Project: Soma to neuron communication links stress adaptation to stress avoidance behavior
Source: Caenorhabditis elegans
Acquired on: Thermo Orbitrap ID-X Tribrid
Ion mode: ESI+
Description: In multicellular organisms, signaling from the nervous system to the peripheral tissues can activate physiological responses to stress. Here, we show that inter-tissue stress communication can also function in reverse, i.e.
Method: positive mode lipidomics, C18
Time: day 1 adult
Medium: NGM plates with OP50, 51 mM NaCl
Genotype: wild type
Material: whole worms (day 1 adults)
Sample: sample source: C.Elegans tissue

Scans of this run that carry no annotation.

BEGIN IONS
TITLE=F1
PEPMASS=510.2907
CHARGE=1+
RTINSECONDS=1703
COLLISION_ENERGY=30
122.3456 100
114.8875 98
103.8808 96
307.8114 93
244.6653 86
104.2104 83
END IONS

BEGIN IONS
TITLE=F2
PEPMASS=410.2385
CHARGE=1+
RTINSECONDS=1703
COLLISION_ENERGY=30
123.0800 100
253.4097 98
80.0339 96
91.0680 83
83.6344 82
310.5618 82
107.1870 79
154.2061 75
END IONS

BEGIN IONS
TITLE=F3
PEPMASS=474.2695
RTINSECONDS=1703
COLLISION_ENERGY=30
88.1121 100
395.3820 49
450.3239 48
73.0034 43
452.4453 41
END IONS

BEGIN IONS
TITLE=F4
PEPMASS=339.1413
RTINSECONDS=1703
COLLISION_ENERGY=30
123.0802 100
101.9380 76
276.2309 69
154.9995 68
61.0295 63
END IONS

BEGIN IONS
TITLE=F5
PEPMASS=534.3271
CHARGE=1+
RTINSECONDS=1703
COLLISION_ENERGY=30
59.0603 100
88.1122 93
398.3336 65
94.0984 64
68.0691 62
57.0329 58
END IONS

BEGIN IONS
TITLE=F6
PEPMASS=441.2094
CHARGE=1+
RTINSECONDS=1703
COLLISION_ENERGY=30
231.8796 100
199.7256 90
201.3262 87
59.0606 86
368.6208 86
149.3829 85
146.6887 82
312.6958 80
156.7431 78
END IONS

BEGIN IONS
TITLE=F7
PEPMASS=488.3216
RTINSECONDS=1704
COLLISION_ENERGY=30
88.1119 100
59.0603 71
102.1273 52
123.0806 47
118.0922 40
73.0860 39
380.9615 38
END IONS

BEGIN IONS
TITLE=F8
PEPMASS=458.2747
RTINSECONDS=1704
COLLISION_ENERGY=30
88.1119 100
229.8445 73
199.3119 71
81.8211 62
53.7889 60
END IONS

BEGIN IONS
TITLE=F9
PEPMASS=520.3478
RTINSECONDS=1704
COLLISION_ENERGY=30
88.1119 100
97.0646 71
86.8273 57
END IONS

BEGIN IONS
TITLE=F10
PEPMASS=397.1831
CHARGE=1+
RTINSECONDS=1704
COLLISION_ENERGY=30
104.8848 100
113.8919 94
95.0853 80
289.1512 76
END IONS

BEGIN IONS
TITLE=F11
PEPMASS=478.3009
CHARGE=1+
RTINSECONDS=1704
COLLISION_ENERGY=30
88.1122 100
99.0442 92
97.0649 90
473.7780 79
59.0600 77
113.0608 69
END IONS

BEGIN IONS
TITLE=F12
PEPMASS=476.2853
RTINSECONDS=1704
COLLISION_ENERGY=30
59.0603 100
88.1124 90
74.0970 86
99.0440 83
101.0594 81
END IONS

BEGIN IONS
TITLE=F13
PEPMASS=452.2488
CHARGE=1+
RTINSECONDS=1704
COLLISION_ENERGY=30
99.0437 100
354.9947 79
197.1548 67
200.9980 66
326.0243 65
END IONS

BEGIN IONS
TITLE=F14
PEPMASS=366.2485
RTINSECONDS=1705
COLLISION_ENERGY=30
228.8116 100
173.6722 87
67.1782 86
86.0869 82
116.8810 77
53.5112 74
97.7655 74
58.6669 70
END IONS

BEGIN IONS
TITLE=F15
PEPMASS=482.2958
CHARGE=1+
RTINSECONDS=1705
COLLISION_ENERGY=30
123.0812 100
51.6430 89
98.3297 71
71.0496 69
148.6822 66
END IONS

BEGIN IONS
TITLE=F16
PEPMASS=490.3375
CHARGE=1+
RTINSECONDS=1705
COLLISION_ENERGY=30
88.1116 100
59.0601 43
67.0265 42
169.1939 39
END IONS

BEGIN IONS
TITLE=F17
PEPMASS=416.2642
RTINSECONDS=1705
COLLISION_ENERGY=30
88.1121 100
377.2855 36
82.5544 35
107.2981 33
99.2171 33
121.9600 29
93.8402 29
END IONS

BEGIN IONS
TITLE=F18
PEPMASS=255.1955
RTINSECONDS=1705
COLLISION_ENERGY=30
195.1387 100
191.1068 71
167.1067 69
96.0509 50
END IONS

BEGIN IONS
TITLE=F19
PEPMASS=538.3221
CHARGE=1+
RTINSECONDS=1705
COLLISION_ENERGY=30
64.7759 100
57.8587 97
152.8275 96
175.2448 92
END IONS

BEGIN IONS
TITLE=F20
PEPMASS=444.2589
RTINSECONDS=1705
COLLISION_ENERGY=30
88.1118 100
54.0276 46
134.1045 44
65.0176 41
END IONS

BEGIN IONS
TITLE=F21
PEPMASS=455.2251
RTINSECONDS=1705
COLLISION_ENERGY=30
59.0603 100
215.2986 98
67.7958 90
134.5858 87
245.2857 87
218.0900 83
87.3009 80
END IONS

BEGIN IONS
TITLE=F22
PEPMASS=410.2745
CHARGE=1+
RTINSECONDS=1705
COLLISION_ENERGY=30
97.0649 100
245.8074 77
51.9020 76
61.9909 76
END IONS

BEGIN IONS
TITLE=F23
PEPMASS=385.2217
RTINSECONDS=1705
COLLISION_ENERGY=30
109.0649 100
97.0645 93
88.1120 79
215.1093 77
84.0801 73
297.1957 71
137.0952 63
END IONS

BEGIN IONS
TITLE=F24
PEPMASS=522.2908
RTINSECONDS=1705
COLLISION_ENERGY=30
99.0437 100
97.0652 75
123.0804 63
74.0968 56
406.7877 55
139.1146 53
71.9080 52
395.9860 52
END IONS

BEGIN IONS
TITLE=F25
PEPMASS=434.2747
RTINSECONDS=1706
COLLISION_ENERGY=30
88.1120 100
74.0964 91
97.0646 37
155.1574 31
END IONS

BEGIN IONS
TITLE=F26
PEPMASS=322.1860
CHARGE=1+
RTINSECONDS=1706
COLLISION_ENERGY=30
60.3504 100
66.0677 87
52.3502 83
264.7070 79
81.2630 79
54.5007 72
END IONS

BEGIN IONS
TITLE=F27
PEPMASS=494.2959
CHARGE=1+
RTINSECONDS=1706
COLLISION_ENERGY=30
59.0603 100
155.1789 76
266.0354 70
76.0695 68
101.0608 66
71.8800 66
END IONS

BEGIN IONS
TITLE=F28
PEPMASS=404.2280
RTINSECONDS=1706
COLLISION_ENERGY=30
88.1121 100
97.0644 38
99.0441 36
98.0610 31
END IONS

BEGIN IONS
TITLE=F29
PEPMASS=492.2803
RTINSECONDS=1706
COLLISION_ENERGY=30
99.0439 100
88.1118 96
59.0604 86
123.0804 83
154.9647 72
199.1633 70
87.0385 67
END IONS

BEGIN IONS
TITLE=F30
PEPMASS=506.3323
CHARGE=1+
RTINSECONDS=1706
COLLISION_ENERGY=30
88.1117 100
113.0600 71
99.0440 65
123.0808 63
173.9057 60
59.9346 56
62.0554 49
500.2572 49
260.0961 47
89.9066 43
END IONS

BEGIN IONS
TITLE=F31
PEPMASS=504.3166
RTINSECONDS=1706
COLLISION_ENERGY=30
88.1120 100
59.0605 48
78.3460 41
127.1221 38
74.6513 36
END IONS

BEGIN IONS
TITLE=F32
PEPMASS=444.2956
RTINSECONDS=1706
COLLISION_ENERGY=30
88.1115 100
328.1845 46
122.0794 43
97.8725 39
379.1462 39
70.0004 35
END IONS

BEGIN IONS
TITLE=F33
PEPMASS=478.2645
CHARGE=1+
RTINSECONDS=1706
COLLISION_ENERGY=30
97.0648 100
99.0444 68
88.1116 56
101.0599 47
62.9085 45
468.9765 42
END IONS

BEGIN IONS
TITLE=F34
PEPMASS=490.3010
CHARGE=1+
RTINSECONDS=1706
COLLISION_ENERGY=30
88.1119 100
59.0603 47
74.0964 36
119.8011 33
69.3899 31
93.6551 31
83.7509 30
END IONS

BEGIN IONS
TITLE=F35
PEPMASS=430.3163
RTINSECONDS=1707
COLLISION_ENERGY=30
88.1123 100
63.9381 29
426.3097 27
107.9380 26
196.0200 24
374.8404 24
51.0123 22
END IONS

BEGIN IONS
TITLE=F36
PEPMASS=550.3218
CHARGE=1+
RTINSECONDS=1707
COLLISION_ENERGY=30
123.0798 100
110.0335 89
224.8905 87
141.0790 83
END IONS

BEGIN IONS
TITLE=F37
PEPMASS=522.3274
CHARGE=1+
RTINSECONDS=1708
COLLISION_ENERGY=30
97.0649 100
508.3080 79
245.7619 69
286.0833 69
203.2262 64
68.9356 64
END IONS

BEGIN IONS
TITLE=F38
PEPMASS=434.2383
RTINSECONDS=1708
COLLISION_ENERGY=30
88.1121 100
74.0967 55
97.0650 47
99.0444 46
123.0803 38
101.0604 38
317.3209 29
END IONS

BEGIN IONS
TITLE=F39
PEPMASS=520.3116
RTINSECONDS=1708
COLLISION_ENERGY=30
97.0649 100
88.1120 94
59.0603 57
99.0446 47
169.0860 47
59.9855 46
310.3195 45
101.0597 45
90.8796 42
END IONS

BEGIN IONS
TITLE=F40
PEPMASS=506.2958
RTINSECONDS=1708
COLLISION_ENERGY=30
88.1121 100
97.0639 28
71.9484 27
144.9238 26
END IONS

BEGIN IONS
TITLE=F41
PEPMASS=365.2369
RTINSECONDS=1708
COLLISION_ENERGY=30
276.3054 100
81.0781 97
104.9912 97
END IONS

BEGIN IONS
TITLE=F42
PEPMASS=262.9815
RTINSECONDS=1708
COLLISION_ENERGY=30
104.9919 100
169.0858 18
159.7156 14
54.6795 14
END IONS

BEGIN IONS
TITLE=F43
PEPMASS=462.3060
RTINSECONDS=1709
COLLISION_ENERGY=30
88.1118 100
99.0441 74
59.0604 67
313.3743 52
END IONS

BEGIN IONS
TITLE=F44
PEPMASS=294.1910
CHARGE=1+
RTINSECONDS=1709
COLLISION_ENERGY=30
220.1397 100
153.9238 92
124.8613 89
57.9079 87
50.0066 85
END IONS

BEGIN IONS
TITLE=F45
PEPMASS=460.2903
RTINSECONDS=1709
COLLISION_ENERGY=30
88.1120 100
119.0854 71
102.8720 52
59.0605 48
180.0297 48
102.1274 47
158.0154 43
186.0887 40
END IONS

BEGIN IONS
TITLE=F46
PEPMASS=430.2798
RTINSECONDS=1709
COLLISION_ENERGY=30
88.1122 100
87.8912 33
169.0854 30
78.9425 29
71.1036 29
278.1198 26
END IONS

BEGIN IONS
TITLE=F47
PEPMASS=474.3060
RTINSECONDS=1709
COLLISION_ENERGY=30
88.1120 100
327.2639 54
64.0634 45
331.1012 44
END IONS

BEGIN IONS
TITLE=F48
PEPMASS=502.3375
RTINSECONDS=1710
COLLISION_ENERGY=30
88.1119 100
128.8761 66
58.0133 58
249.9528 57
END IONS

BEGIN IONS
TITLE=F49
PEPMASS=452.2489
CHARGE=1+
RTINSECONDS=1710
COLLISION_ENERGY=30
289.8041 100
216.1365 97
72.9655 88
99.8783 88
352.9729 87
74.0175 83
END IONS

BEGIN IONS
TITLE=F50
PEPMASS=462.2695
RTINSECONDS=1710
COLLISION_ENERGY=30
88.1119 100
102.1279 74
55.9116 57
324.8042 45
END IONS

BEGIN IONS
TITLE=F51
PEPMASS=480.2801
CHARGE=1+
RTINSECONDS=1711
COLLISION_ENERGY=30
97.0651 100
137.9377 68
441.1214 66
105.1337 54
END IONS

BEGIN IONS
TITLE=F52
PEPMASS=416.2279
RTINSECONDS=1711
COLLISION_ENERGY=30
88.1120 100
346.1488 52
68.9103 49
97.0649 47
322.0826 45
59.9043 44
50.9676 41
174.1087 40
END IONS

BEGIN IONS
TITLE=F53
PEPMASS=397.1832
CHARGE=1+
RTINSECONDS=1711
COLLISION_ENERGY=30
102.2127 100
135.0648 96
138.4886 87
END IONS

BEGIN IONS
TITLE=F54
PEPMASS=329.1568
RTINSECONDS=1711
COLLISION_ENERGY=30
329.1573 100
60.3649 82
215.3488 81
250.1155 78
56.1307 74
END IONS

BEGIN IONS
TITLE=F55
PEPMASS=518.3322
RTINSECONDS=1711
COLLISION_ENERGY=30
88.1123 100
102.1272 67
144.0471 55
170.4445 52
END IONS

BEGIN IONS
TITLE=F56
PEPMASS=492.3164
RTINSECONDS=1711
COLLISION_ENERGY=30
88.1112 100
291.7538 98
59.0603 92
118.8486 82
END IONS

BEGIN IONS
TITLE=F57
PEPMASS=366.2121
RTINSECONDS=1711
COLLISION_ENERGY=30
63.8603 100
65.1036 96
59.8953 89
72.5476 84
111.8085 82
117.9441 79
END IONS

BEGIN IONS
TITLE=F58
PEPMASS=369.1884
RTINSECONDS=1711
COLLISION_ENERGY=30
209.0784 100
94.0442 99
125.1297 97
123.0803 96
154.1141 92
145.8607 87
END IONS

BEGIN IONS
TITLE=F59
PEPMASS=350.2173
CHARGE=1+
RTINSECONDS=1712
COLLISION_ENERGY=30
62.2041 100
END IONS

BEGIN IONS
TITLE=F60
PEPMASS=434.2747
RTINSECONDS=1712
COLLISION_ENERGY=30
88.1120 100
97.0651 67
74.0966 64
113.0608 53
421.3853 49
99.0440 47
END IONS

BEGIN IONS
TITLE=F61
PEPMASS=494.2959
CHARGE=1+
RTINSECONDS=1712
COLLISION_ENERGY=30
99.0446 100
97.0642 70
200.0972 59
59.0602 56
206.1858 55
END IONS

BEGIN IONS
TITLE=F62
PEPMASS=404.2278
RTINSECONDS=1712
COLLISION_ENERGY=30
88.1122 100
99.0436 34
100.1352 32
115.0757 31
128.0257 29
85.9090 28
END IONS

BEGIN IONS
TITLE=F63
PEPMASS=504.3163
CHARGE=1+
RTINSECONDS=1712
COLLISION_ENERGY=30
88.1120 100
59.0602 54
123.0796 47
487.8868 41
490.6942 35
END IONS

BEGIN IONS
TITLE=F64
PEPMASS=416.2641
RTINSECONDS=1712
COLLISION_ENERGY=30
88.1118 100
74.0964 47
123.0796 45
67.0759 38
89.9721 35
172.9394 34
END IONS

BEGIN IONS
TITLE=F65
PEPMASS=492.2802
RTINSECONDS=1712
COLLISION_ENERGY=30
88.1118 100
59.0602 91
97.0643 75
113.0288 63
99.0447 62
123.0798 62
END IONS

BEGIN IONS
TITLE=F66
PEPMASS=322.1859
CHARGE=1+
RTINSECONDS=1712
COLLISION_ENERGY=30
107.4186 100
262.1940 96
51.3854 95
59.1552 95
94.7889 84
243.4824 83
227.5702 79
50.6958 76
END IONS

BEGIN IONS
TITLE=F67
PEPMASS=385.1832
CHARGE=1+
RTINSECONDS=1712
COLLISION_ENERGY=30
88.1118 100
76.8823 84
174.0626 84
109.0646 80
134.0756 67
137.0565 65
293.9319 65
83.9960 63
80.0121 61
55.9118 58
END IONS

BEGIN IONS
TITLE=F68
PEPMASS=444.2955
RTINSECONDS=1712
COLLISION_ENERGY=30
88.1120 100
102.1275 69
99.0440 41
227.9499 33
END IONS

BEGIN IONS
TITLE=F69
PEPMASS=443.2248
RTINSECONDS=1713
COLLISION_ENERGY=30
123.0412 100
73.5267 93
110.7455 90
423.5047 77
55.7919 77
99.9997 75
END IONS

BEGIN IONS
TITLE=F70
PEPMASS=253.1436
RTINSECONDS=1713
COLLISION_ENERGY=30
61.8159 100
87.5681 76
94.0457 74
135.0807 71
53.0120 69
END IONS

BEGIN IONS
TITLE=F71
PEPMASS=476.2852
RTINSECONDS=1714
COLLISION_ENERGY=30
88.1121 100
97.0645 65
74.0964 64
404.0640 51
END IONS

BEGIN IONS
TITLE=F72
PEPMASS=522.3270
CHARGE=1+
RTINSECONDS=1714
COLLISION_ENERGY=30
88.1118 100
143.2010 85
148.2845 85
312.9757 78
END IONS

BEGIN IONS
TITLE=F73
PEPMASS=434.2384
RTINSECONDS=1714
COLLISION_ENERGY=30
88.1119 100
99.0440 88
74.0965 78
97.0647 65
194.9711 53
369.3676 45
59.0602 44
410.2249 42
192.8371 41
END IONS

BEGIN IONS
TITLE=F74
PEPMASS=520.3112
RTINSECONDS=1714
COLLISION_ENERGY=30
88.1119 100
97.0643 98
99.0440 91
123.0797 84
101.0595 69
112.9740 62
82.9561 61
113.0595 60
END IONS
